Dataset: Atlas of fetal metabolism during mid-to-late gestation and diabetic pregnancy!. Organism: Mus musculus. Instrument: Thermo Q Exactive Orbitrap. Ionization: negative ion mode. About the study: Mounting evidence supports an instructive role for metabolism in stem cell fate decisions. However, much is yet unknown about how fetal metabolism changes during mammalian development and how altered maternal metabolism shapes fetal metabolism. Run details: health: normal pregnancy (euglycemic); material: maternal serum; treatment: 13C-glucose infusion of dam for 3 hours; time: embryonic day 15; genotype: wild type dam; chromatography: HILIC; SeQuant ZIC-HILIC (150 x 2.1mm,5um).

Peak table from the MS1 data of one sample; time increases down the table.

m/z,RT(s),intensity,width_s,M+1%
192.9936,640,6.5e4,20,-
86.0311,640,5.4e4,23,-
192.0566,640,4.2e4,13,-
193.9968,640,2.7e4,13,-
115.0206,640,2.4e4,16,-
128.0099,640,2.3e4,16,-
133.0166,640,2.0e4,124,-
183.1012,640,1.5e4,48,-
88.0024,640,1.5e4,330,-
142.0857,640,1.5e4,79,-
87.0070,643,4.1e5,16,-
294.9921,643,4.0e5,20,24
217.0144,643,1.1e5,16,26
126.9871,643,1.0e5,20,-
293.9960,643,9.2e4,23,19
114.0171,643,8.4e4,20,-
88.0104,643,7.9e4,13,-
147.0281,643,7.7e4,23,-
168.9980,643,5.4e4,16,-
74.9921,643,5.4e4,23,-
215.9984,643,5.2e4,20,-
114.9946,643,4.1e4,16,-
89.0137,643,3.1e4,16,-
371.9726,643,3.1e4,16,-
326.9419,643,2.9e4,23,-
216.9922,643,2.8e4,30,-
298.0018,643,2.6e4,13,-
154.9969,643,2.3e4,16,-
167.9899,643,2.2e4,16,-
130.9970,643,2.0e4,13,-
84.0201,643,1.9e4,16,-
144.9976,643,1.8e4,20,-
235.0029,643,1.8e4,16,-
163.0597,643,1.4e4,242,-
143.0109,643,1.4e4,107,-
166.0647,643,1.3e4,153,-
122.0313,643,1.3e4,397,-
169.1215,643,1.2e4,122,-
190.9477,647,4.3e5,23,-
405.0268,647,3.7e5,17,44
191.0863,647,3.5e5,20,-
405.0140,647,2.2e5,20,-
191.0298,647,1.7e5,20,-
406.0150,647,1.5e5,37,-
372.9688,647,1.4e5,20,30
407.0334,647,1.3e5,17,-
191.0565,647,1.2e5,20,-
191.9509,647,1.2e5,20,-
246.9759,647,1.1e5,23,-
598.0431,647,8.3e4,13,-
597.0404,647,7.9e4,13,-
408.0367,647,7.5e4,17,-
192.9532,647,6.8e4,20,-
234.0087,647,6.2e4,20,-
599.0465,647,6.2e4,13,-
408.0236,647,4.7e4,17,40
95.0046,647,4.3e4,20,-
420.9898,647,4.2e4,17,-
93.0161,647,4.2e4,439,-
191.9848,647,4.0e4,23,-
247.9796,647,3.6e4,17,-
184.9870,647,3.6e4,104,-
409.0399,647,3.4e4,17,-
193.9568,647,2.5e4,13,-
250.9853,647,2.4e4,17,-
524.9728,647,2.2e4,13,-
426.9829,647,2.1e4,13,-
141.0027,647,2.1e4,16,-
248.9828,647,2.0e4,17,-
94.9891,647,2.0e4,153,-
193.1064,647,1.9e4,411,-
216.0103,647,1.9e4,33,-
450.9465,647,1.5e4,13,-
312.9415,647,1.4e4,20,-
264.1594,647,1.3e4,163,-
155.0698,647,1.2e4,296,-
129.0370,647,1.2e4,289,-
117.0391,647,1.0e4,83,-
213.0002,650,3.0e5,33,-
189.1233,650,1.1e5,20,-
214.0035,650,8.4e4,33,-
182.8969,650,7.9e4,27,-
252.9806,650,7.6e4,30,-
175.0233,650,6.7e4,20,-
426.9956,650,6.0e4,23,-
502.9902,650,5.0e4,10,-
215.0074,650,4.5e4,34,-
228.9740,650,3.7e4,27,-
503.9942,650,3.6e4,13,-
427.9985,650,3.6e4,23,-
427.0084,650,3.3e4,20,-
402.1057,650,2.9e4,23,-
169.0105,650,2.5e4,20,-
429.0025,650,2.2e4,13,-
268.9582,650,1.9e4,31,-
205.0336,650,1.8e4,13,-
428.0122,650,1.8e4,17,-
286.9558,650,1.0e4,27,-
310.9772,653,1.2e5,27,25
182.9375,653,1.0e5,20,-
